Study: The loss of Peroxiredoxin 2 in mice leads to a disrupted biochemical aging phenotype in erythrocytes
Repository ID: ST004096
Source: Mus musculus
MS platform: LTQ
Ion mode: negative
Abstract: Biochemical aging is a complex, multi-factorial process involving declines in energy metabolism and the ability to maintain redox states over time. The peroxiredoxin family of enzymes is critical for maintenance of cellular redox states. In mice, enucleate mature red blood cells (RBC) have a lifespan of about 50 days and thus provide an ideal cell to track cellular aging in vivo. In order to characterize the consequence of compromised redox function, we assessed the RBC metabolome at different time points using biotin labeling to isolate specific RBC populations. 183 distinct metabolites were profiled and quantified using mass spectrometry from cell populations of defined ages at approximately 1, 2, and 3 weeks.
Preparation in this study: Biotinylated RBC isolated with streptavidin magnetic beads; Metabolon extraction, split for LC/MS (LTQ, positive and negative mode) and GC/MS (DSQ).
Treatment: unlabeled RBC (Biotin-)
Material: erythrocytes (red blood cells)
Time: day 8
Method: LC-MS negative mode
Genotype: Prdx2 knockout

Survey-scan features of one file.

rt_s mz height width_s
221 584.4 1.0e3 5
222 266.9 2.3e3 11
222 226.5 1.8e3 5
222 258.5 1.2e3 7
222 496.4 1.2e3 3
222 460.7 1.5e3 4
222 174.2 1.4e3 23
222 434.5 1.4e3 8
222 303.0 1.3e3 3
222 494.4 1.1e3 6
222 412.1 1.0e3 4
223 313.0 2.1e3 2
223 374.5 1.2e3 5
223 156.1 1.1e3 6
223 513.2 1.0e3 3
223 344.2 1.0e3 5
223 257.2 1.7e3 3
223 443.6 1.3e3 2
223 268.2 1.1e3 4
223 410.9 1.1e3 5
224 264.3 1.9e3 23
224 370.3 1.0e3 3
224 298.3 1.0e3 6
224 392.6 1.3e3 9
224 538.6 1.1e3 7
224 338.5 1.0e3 5
225 445.6 1.2e3 4
225 210.1 1.2e3 9
225 476.7 1.0e3 10
225 456.2 1.3e3 9
225 564.5 1.2e3 4
225 308.7 1.2e3 2
225 327.4 1.0e3 6
226 446.8 1.9e3 3
226 327.0 1.5e3 3
226 484.5 1.4e3 11
226 434.8 1.2e3 5
226 397.0 1.1e3 6
226 414.1 1.0e3 5
226 272.9 1.8e3 12
